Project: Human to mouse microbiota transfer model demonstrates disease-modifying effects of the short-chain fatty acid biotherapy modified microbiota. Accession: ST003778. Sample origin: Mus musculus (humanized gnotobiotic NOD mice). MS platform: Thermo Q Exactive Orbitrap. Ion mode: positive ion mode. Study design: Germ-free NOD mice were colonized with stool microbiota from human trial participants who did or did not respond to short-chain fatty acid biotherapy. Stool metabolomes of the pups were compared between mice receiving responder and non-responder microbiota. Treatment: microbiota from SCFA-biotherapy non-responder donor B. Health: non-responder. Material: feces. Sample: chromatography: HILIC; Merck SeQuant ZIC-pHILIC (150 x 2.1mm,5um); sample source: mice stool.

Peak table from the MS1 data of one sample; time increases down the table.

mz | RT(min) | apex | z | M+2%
279.1716 | 4.28 | 6.0e6 | 1 | -
341.2690 | 4.28 | 3.1e6 | - | -
489.3578 | 4.28 | 1.4e6 | - | -
422.3106 | 4.29 | 4.2e6 | - | -
400.2460 | 4.29 | 1.1e6 | - | -
441.3730 | 4.31 | 6.2e6 | - | -
457.3684 | 4.31 | 5.0e6 | - | -
432.2821 | 4.31 | 1.3e6 | - | -
429.2688 | 4.32 | 1.7e6 | - | -
653.3674 | 4.34 | 2.2e6 | - | -
335.1633 | 4.35 | 2.4e6 | - | -
357.2055 | 4.35 | 1.6e6 | - | -
376.2245 | 4.37 | 2.7e6 | - | -
330.2398 | 4.37 | 2.1e6 | - | -
307.2638 | 4.37 | 2.0e6 | - | -
343.2845 | 4.37 | 1.4e6 | - | -
289.2539 | 4.37 | 1.1e6 | - | -
303.1710 | 4.38 | 4.3e6 | 1 | -
346.2591 | 4.38 | 2.8e6 | - | -
359.2795 | 4.38 | 2.2e6 | - | -
377.2320 | 4.38 | 2.0e6 | - | -
390.2855 | 4.38 | 1.2e6 | - | -
361.2953 | 4.40 | 2.4e6 | - | -
360.2142 | 4.40 | 1.3e6 | - | -
411.3304 | 4.41 | 3.9e6 | - | -
357.2814 | 4.43 | 2.2e6 | - | -
430.2803 | 4.43 | 1.5e6 | - | -
492.2355 | 4.43 | 1.4e6 | - | -
340.2584 | 4.43 | 1.3e6 | - | -
457.3351 | 4.46 | 2.3e6 | - | -
410.2928 | 4.46 | 1.2e6 | - | -
455.3516 | 4.48 | 4.0e6 | - | -
395.2425 | 4.48 | 1.4e6 | - | -
315.1935 | 4.48 | 1.3e6 | - | -
371.2428 | 4.48 | 1.2e6 | - | -
471.2824 | 4.49 | 3.3e6 | 1 | -
473.3633 | 4.49 | 2.2e6 | - | -
416.2472 | 4.49 | 1.9e6 | - | -
368.2183 | 4.49 | 1.3e6 | - | -
943.5275 | 4.49 | 1.3e6 | 1 | -
491.3738 | 4.49 | 1.1e6 | - | -
456.3320 | 4.51 | 5.3e6 | - | -
321.2429 | 4.51 | 2.3e6 | - | -
313.1768 | 4.51 | 2.2e6 | - | -
477.2719 | 4.51 | 1.9e6 | - | -
379.3059 | 4.51 | 1.8e6 | - | -
373.2589 | 4.51 | 1.5e6 | - | -
437.3020 | 4.51 | 1.5e6 | - | -
191.0855 | 4.52 | 1.2e6 | - | -
321.1475 | 4.54 | 3.0e6 | - | -
230.1389 | 4.54 | 1.5e6 | - | -
428.2656 | 4.57 | 5.2e6 | - | -
300.2022 | 4.57 | 1.2e6 | - | -
586.3427 | 4.58 | 1.8e6 | - | -
351.2169 | 4.60 | 1.3e6 | - | -
377.2904 | 4.61 | 2.7e6 | - | -
442.2827 | 4.61 | 2.5e6 | 1 | -
338.2085 | 4.61 | 1.3e6 | - | -
306.1341 | 4.63 | 3.7e6 | - | -
272.1133 | 4.63 | 2.2e6 | - | -
432.1659 | 4.63 | 1.9e6 | 1 | -
338.1229 | 4.63 | 1.9e6 | - | -
420.1661 | 4.63 | 1.5e6 | - | -
473.2151 | 4.63 | 1.5e6 | - | -
239.1498 | 4.63 | 1.4e6 | - | -
414.1552 | 4.63 | 1.3e6 | - | -
376.1398 | 4.63 | 1.3e6 | - | -
450.1765 | 4.64 | 4.5e6 | 1 | -
430.3170 | 4.64 | 3.5e6 | 1 | -
444.2966 | 4.64 | 3.4e6 | 1 | -
374.2457 | 4.64 | 2.7e6 | 1 | -
375.2734 | 4.64 | 2.4e6 | - | -
411.2385 | 4.64 | 2.4e6 | - | -
429.2407 | 4.64 | 2.2e6 | - | -
393.2276 | 4.66 | 2.3e6 | - | -
256.1760 | 4.66 | 1.4e6 | - | -
361.1767 | 4.66 | 1.3e6 | - | -
621.3132 | 4.67 | 4.6e6 | 1 | -
428.3004 | 4.67 | 4.2e6 | 1 | -
436.2697 | 4.67 | 4.1e6 | 1 | -
547.3101 | 4.67 | 3.2e6 | 1 | -
448.2810 | 4.67 | 3.2e6 | - | -
450.2967 | 4.67 | 3.2e6 | - | -
364.1875 | 4.67 | 2.5e6 | - | -
402.2852 | 4.67 | 2.4e6 | - | -
375.2164 | 4.67 | 2.3e6 | - | -
386.2538 | 4.67 | 1.7e6 | - | -
571.3070 | 4.67 | 1.4e6 | - | -
369.2271 | 4.67 | 1.4e6 | - | -
404.2647 | 4.67 | 1.3e6 | - | -
539.3450 | 4.67 | 1.2e6 | - | -
584.3670 | 4.67 | 1.2e6 | - | -
460.2921 | 4.69 | 5.7e6 | 1 | -
466.2929 | 4.69 | 3.7e6 | 1 | -
510.3287 | 4.69 | 3.6e6 | 1 | -
545.2918 | 4.69 | 2.8e6 | - | -
446.2757 | 4.69 | 2.6e6 | - | -
402.2495 | 4.69 | 1.7e6 | - | -
607.3154 | 4.69 | 1.4e6 | - | -
772.2147 | 4.69 | 1.3e6 | - | -
